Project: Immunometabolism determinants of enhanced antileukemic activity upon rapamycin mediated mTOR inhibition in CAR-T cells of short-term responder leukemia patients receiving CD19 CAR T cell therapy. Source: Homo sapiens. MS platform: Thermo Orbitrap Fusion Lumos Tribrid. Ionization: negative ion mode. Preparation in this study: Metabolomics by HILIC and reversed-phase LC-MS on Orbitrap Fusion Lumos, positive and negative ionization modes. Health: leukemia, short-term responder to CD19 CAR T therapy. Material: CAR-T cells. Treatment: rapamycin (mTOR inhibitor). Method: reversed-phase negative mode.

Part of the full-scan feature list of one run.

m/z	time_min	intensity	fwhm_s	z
531.047	16.50	2.1e5	4	-
462.984	16.50	2.0e5	4	-
191.014	16.50	2.0e5	6	-
238.995	16.51	3.9e5	105	-
307.019	16.51	3.3e5	110	-
506.990	16.51	3.3e5	77	-
423.027	16.51	2.1e5	7	-
144.992	16.51	6.7e5	96	-
667.022	16.51	2.8e5	10	-
286.976	16.52	6.6e5	13	-
290.988	16.52	5.9e5	95	-
540.993	16.52	3.3e5	69	-
392.005	16.52	2.5e5	7	-
395.033	16.52	2.4e5	6	-
266.987	16.53	5.9e5	78	-
426.984	16.53	3.5e5	67	-
645.019	16.53	3.4e5	11	-
327.025	16.53	2.3e5	11	-
216.990	16.53	2.1e5	8	-
467.034	16.54	6.0e5	92	-
625.012	16.54	3.2e5	15	-
571.041	16.54	2.4e5	6	-
574.996	16.54	2.3e5	7	-
194.988	16.55	4.4e5	79	-
637.011	16.55	3.7e5	82	-
508.986	16.55	3.1e5	52	-
743.032	16.55	3.1e5	65	-
495.028	16.56	7.1e5	100	-
521.006	16.56	6.4e5	82	-
527.034	16.56	5.2e5	98	-
316.986	16.56	4.9e5	58	-
575.015	16.56	4.7e5	94	-
244.985	16.56	3.9e5	93	-
613.012	16.56	3.7e5	31	-
589.012	16.56	3.0e5	39	-
575.035	16.56	2.7e5	5	-
665.005	16.56	2.7e5	12	-
334.977	16.56	2.6e5	11	-
243.006	16.56	2.3e5	7	-
541.013	16.57	4.5e5	91	-
573.019	16.57	4.1e5	57	-
192.989	16.57	3.9e5	61	-
591.009	16.57	3.5e5	33	-
595.001	16.57	2.8e5	8	-
322.977	16.58	5.5e5	26	-
480.993	16.58	4.9e5	63	-
310.995	16.58	4.9e5	97	-
414.984	16.58	3.7e5	59	-
467.410	16.58	3.7e5	5	-
536.999	16.58	3.4e5	34	-
391.020	16.58	3.1e5	96	-
348.992	16.59	6.1e5	99	-
432.993	16.59	6.0e5	88	-
278.987	16.60	5.2e5	68	-
550.996	16.60	4.1e5	86	-
396.993	16.61	6.4e5	94	-
597.018	16.61	5.6e5	102	-
444.994	16.62	4.8e5	72	-
404.981	16.62	4.7e5	34	-
574.996	16.62	2.3e5	2	-
375.007	16.63	6.4e5	91	-
545.025	16.63	6.2e5	93	-
517.031	16.63	6.1e5	86	-
362.989	16.63	4.8e5	78	-
571.002	16.63	4.1e5	71	-
661.030	16.63	3.8e5	36	-
605.005	16.63	3.5e5	75	-
356.979	16.63	3.5e5	32	-
579.009	16.63	3.5e5	36	-
412.987	16.63	3.5e5	102	-
697.011	16.63	3.3e5	25	-
635.016	16.63	3.1e5	25	-
466.021	16.63	2.9e5	13	-
438.984	16.63	2.8e5	12	-
581.044	16.63	2.6e5	10	-
145.051	16.63	2.4e5	4	-
621.583	16.63	2.4e5	8	-
461.006	16.64	7.3e5	91	-
569.024	16.64	6.8e5	111	-
298.994	16.64	6.7e5	89	-
352.986	16.64	6.6e5	53	-
398.990	16.64	6.4e5	68	-
312.172	16.64	6.1e5	21	-
490.996	16.64	5.8e5	92	-
372.992	16.64	5.8e5	91	-
345.016	16.64	5.8e5	90	-
629.024	16.64	4.6e5	30	-
146.987	16.64	4.1e5	97	-
603.009	16.64	4.1e5	30	-
378.983	16.64	3.7e5	67	-
364.986	16.64	3.6e5	84	-
450.984	16.64	3.6e5	33	-
693.035	16.64	3.2e5	12	-
416.981	16.64	3.1e5	17	-
229.009	16.64	3.1e5	21	-
465.055	16.64	3.0e5	111	-
424.011	16.64	3.0e5	30	-
563.034	16.64	3.0e5	22	-
302.988	16.65	7.6e5	83	-
477.018	16.65	7.5e5	98	-
346.995	16.65	7.5e5	94	-
464.999	16.65	7.1e5	81	-
565.011	16.65	6.7e5	96	-
488.999	16.65	6.5e5	86	-
170.988	16.65	6.4e5	104	-
387.007	16.65	6.3e5	81	-
459.009	16.65	6.3e5	90	-
394.996	16.65	6.2e5	92	-
325.010	16.65	6.0e5	99	-
446.990	16.65	6.0e5	35	-
404.999	16.65	5.8e5	88	-
543.009	16.65	5.6e5	79	-
442.996	16.65	5.5e5	54	-
314.988	16.65	5.3e5	96	-
410.990	16.65	5.0e5	60	-
448.987	16.65	4.9e5	33	-
130.993	16.65	4.6e5	84	-
366.983	16.65	4.6e5	98	-
282.981	16.65	4.5e5	75	-
297.153	16.65	4.3e5	27	-
669.017	16.65	4.2e5	56	-
593.006	16.65	4.1e5	35	-
581.006	16.65	4.1e5	66	-
482.990	16.65	4.0e5	62	-
484.987	16.65	3.6e5	55	-
328.986	16.65	3.5e5	94	-
389.023	16.65	3.2e5	99	-
433.030	16.65	3.0e5	113	-
372.974	16.65	3.0e5	13	-
441.036	16.65	2.8e5	20	-
486.983	16.65	2.7e5	21	-
320.980	16.65	2.7e5	37	-
421.029	16.65	2.6e5	45	-
296.980	16.65	2.4e5	9	-
343.000	16.66	7.5e5	81	-
331.001	16.66	7.5e5	77	-
318.982	16.66	6.6e5	43	-
434.990	16.66	6.3e5	66	-
563.015	16.66	6.3e5	81	-
523.002	16.66	6.2e5	89	-
577.032	16.66	5.5e5	59	-
342.983	16.66	4.7e5	65	-
679.021	16.66	4.2e5	102	-
560.999	16.66	4.1e5	57	-
422.990	16.66	4.0e5	72	-
551.015	16.66	3.7e5	47	-
368.981	16.66	3.3e5	28	-
599.015	16.66	3.1e5	13	-
208.984	16.66	2.8e5	71	-
162.982	16.66	2.7e5	46	-
462.984	16.66	2.7e5	9	-
452.999	16.67	6.5e5	69	-
392.999	16.67	6.1e5	93	-
456.993	16.67	5.9e5	61	-
360.992	16.67	5.3e5	77	-
619.021	16.67	4.8e5	91	-
402.984	16.67	4.6e5	44	-
492.993	16.67	4.0e5	77	-
417.036	16.67	3.4e5	102	-
528.993	16.67	3.3e5	58	-
164.997	16.67	2.5e5	21	-
142.993	16.67	2.5e5	3	-
488.023	16.67	2.4e5	4	-
292.985	16.68	6.5e5	53	-
535.022	16.68	6.4e5	78	-
312.991	16.68	6.1e5	77	-
379.020	16.68	6.0e5	33	-
595.022	16.68	5.9e5	57	-
587.014	16.68	5.5e5	97	-
583.039	16.68	5.3e5	126	-
424.987	16.68	5.0e5	34	-
557.025	16.68	5.0e5	96	-
548.999	16.68	4.5e5	37	-
538.996	16.68	4.0e5	66	-
617.025	16.68	3.7e5	51	-
526.996	16.68	3.7e5	74	-
599.035	16.68	3.5e5	88	-
449.043	16.68	3.3e5	115	-
496.987	16.68	3.2e5	35	-
609.018	16.68	3.2e5	16	-
627.029	16.68	3.2e5	28	-
523.040	16.68	2.8e5	13	-
379.156	16.68	2.7e5	16	-
443.033	16.68	2.6e5	33	-
569.005	16.68	2.6e5	22	-
531.046	16.68	2.6e5	16	-
285.016	16.68	2.6e5	4	-
547.058	16.68	2.6e5	6	-
530.989	16.68	2.5e5	17	-
552.993	16.68	2.4e5	9	-
473.282	16.68	2.4e5	11	-
436.987	16.69	6.9e5	37	-
344.979	16.69	6.6e5	26	-
555.029	16.69	4.0e5	81	-
607.022	16.69	3.9e5	97	-
761.023	16.69	3.6e5	8	-
392.981	16.69	3.5e5	41	-
609.039	16.69	3.5e5	85	-
470.989	16.69	3.5e5	90	-
330.982	16.69	3.0e5	45	-
591.028	16.69	2.9e5	12	-
553.031	16.69	2.5e5	4	-
435.027	16.70	7.6e5	88	-
497.006	16.70	6.4e5	86	-
527.015	16.70	6.4e5	93	-
511.002	16.70	6.3e5	62	-
420.993	16.70	6.1e5	55	-
478.996	16.70	5.9e5	34	-
477.000	16.70	5.8e5	34	-
559.021	16.70	4.8e5	100	-
545.005	16.70	4.7e5	94	-
458.990	16.70	4.7e5	55	-
516.993	16.70	4.5e5	31	-
543.046	16.70	4.4e5	34	-
514.996	16.70	4.2e5	50	-
206.988	16.70	4.2e5	98	-
577.011	16.70	4.2e5	103	-
535.002	16.70	4.1e5	52	-
493.049	16.70	3.5e5	34	-
562.995	16.70	3.4e5	23	-
494.990	16.70	3.4e5	37	-
180.989	16.70	3.2e5	39	-
245.103	16.70	3.1e5	44	-
460.987	16.70	2.8e5	52	-
719.013	16.70	2.7e5	4	-
472.987	16.70	2.5e5	5	-
375.026	16.70	2.5e5	10	-
511.040	16.71	6.3e5	97	-
555.008	16.71	5.8e5	101	-
561.037	16.71	5.7e5	131	-
340.985	16.71	5.3e5	65	-
304.985	16.71	5.2e5	42	-
512.999	16.71	5.2e5	35	-
400.987	16.71	4.6e5	90	-
572.998	16.71	4.6e5	32	-
615.008	16.71	4.5e5	34	-
250.995	16.71	4.4e5	104	-
518.990	16.71	4.1e5	58	-
711.027	16.71	3.8e5	90	-
571.022	16.71	3.6e5	25	-
729.017	16.71	2.9e5	63	-
233.004	16.71	2.9e5	20	-
584.999	16.71	2.5e5	8	-
401.042	16.71	2.3e5	6	-
605.026	16.72	3.3e5	37	-
665.041	16.72	2.7e5	3	-
388.986	16.73	4.8e5	33	-
583.002	16.73	4.2e5	94	-
575.053	16.73	2.6e5	9	-
479.015	16.74	6.6e5	93	-
525.018	16.74	6.2e5	87	-
483.045	16.74	5.5e5	112	-
383.189	16.74	4.1e5	6	-
715.037	16.74	2.3e5	10	-
559.002	16.75	3.8e5	56	-
643.040	16.75	3.1e5	16	-
571.041	16.75	2.9e5	8	-
591.009	16.75	2.9e5	8	-
259.119	16.76	3.2e5	46	-
493.426	16.76	2.9e5	6	-
227.054	16.77	3.2e5	20	-
520.910	16.77	3.0e5	6	-
131.035	16.77	2.7e5	35	-
133.924	16.77	2.3e5	16	-
212.998	16.77	2.4e5	12	-
155.071	16.77	2.1e5	25	-
257.103	16.77	1.8e5	27	-
143.071	16.79	2.9e5	23	-
742.539	16.79	2.3e5	18	-
317.161	16.79	2.1e5	29	-
317.023	16.79	2.0e5	4	-
223.028	16.80	7.6e5	17	-
803.196	16.80	5.0e5	9	1
452.923	16.80	4.3e5	18	-
171.007	16.80	2.8e5	10	-
581.044	16.80	2.6e5	6	-
488.023	16.80	1.8e5	9	-
180.973	16.80	6.4e5	20	-
239.060	16.80	4.5e5	18	-
149.010	16.80	2.8e5	10	-
117.019	16.80	2.5e5	28	-
416.981	16.80	2.1e5	3	-
403.198	16.80	1.8e5	26	-
384.935	16.81	6.3e5	16	-
549.525	16.81	4.7e5	15	-
723.516	16.81	4.4e5	23	-
748.528	16.81	4.0e5	21	-
273.134	16.81	3.5e5	187	-
345.156	16.81	2.3e5	28	-
145.051	16.81	2.3e5	71	-
241.108	16.81	2.0e5	7	-
271.119	16.81	1.9e5	26	-
185.003	16.82	2.0e5	5	-
201.077	16.84	2.2e5	25	-
142.929	16.85	1.8e5	11	-
790.539	16.85	1.5e5	6	-
150.056	16.86	2.2e5	6	-
223.020	16.86	1.7e5	7	-
373.187	16.86	1.5e5	25	-
750.541	16.87	2.7e5	25	-
287.114	16.88	1.4e5	22	-
464.878	16.89	3.1e5	4	-
398.887	16.89	2.7e5	7	-
387.202	16.89	1.3e5	24	-
330.899	16.90	4.7e5	8	-
409.030	16.90	1.3e5	3	-
544.822	16.91	2.5e5	7	-
294.954	16.91	1.6e5	7	-
262.912	16.92	4.1e5	9	-
136.895	16.92	2.2e5	12	-
546.817	16.92	2.1e5	6	-
442.884	16.92	1.8e5	6	-
159.007	16.92	1.3e5	6	-
343.857	16.92	1.3e5	4	-
332.827	16.92	1.3e5	4	-
476.834	16.93	4.8e5	7	-
104.929	16.93	3.8e5	11	-
130.984	16.93	3.1e5	8	-
196.922	16.93	2.1e5	8	-
150.934	16.93	1.7e5	9	-
366.983	16.93	1.2e5	7	-
408.847	16.93	4.9e5	7	-
226.966	16.93	4.8e5	8	-
148.939	16.93	3.7e5	10	-
478.830	16.93	3.2e5	8	-
490.786	16.93	2.8e5	6	-
558.773	16.93	1.7e5	4	-
150.916	16.93	1.6e5	6	-
391.020	16.93	1.2e5	3	-
306.909	16.94	7.2e5	6	1
344.851	16.94	4.7e5	7	-
410.843	16.94	3.7e5	7	-
390.842	16.94	3.3e5	7	-
374.896	16.94	2.7e5	6	-
392.838	16.94	2.5e5	7	-
488.790	16.94	2.2e5	6	-
330.831	16.94	1.9e5	3	-
130.940	16.94	1.6e5	11	-
272.959	16.94	1.4e5	3	-
556.777	16.94	1.3e5	4	-
626.761	16.94	1.3e5	3	-
492.782	16.94	1.2e5	3	-
356.892	16.94	1.2e5	2	-
470.817	16.96	2.5e5	6	-
193.927	16.96	1.2e5	4	-
351.867	16.96	1.2e5	5	-
390.874	16.97	7.6e5	8	-
288.937	16.97	4.7e5	6	-
392.870	16.97	3.2e5	7	-
454.840	16.97	1.6e5	6	-
606.793	16.97	1.5e5	4	-
407.192	16.97	1.2e5	22	-
304.914	16.98	7.2e5	7	-
129.936	16.98	6.2e5	17	-
324.882	16.98	4.9e5	7	-
458.862	16.98	4.4e5	9	-
538.805	16.98	2.8e5	6	-
540.801	16.98	2.6e5	6	-
452.411	16.98	2.1e5	10	-
452.845	16.98	2.0e5	6	-
472.813	16.98	1.7e5	6	-
460.858	16.98	1.7e5	7	-
177.903	16.98	1.6e5	30	-
520.832	16.98	1.5e5	6	-
608.788	16.98	1.2e5	3	-
541.031	16.98	1.2e5	19	-
293.004	16.98	1.0e5	7	-
522.828	16.98	1.0e5	4	-
372.901	16.99	2.8e5	8	-
526.849	16.99	2.0e5	10	-
178.949	16.99	1.9e5	10	-
337.862	16.99	1.4e5	7	-
160.936	16.99	1.2e5	28	-
800.545	16.99	1.2e5	21	-
609.039	16.99	1.1e5	4	-
185.082	16.99	1.1e5	30	-
588.820	16.99	1.1e5	4	-
309.174	16.99	1.0e5	4	-
146.961	17.00	5.9e5	14	-
164.927	17.00	2.0e5	39	-
101.941	17.01	1.1e5	5	-
246.886	17.01	1.0e5	23	-
826.560	17.02	3.0e5	26	1
145.942	17.02	2.1e5	20	-
426.984	17.02	1.1e5	7	-
549.038	17.02	1.0e5	16	-
505.031	17.02	8.3e4	4	-
310.931	17.03	3.8e5	15	-
319.890	17.03	1.3e5	7	-
647.015	17.03	1.0e5	4	-
828.575	17.04	4.6e5	23	1
854.591	17.04	3.9e5	29	1
362.875	17.04	3.5e5	25	-
805.579	17.04	3.4e5	23	-
378.918	17.04	2.5e5	21	-
852.573	17.04	2.0e5	19	1
778.558	17.04	1.7e5	13	-
777.549	17.04	1.6e5	22	-
447.224	17.04	1.2e5	22	-
229.108	17.04	1.1e5	24	-
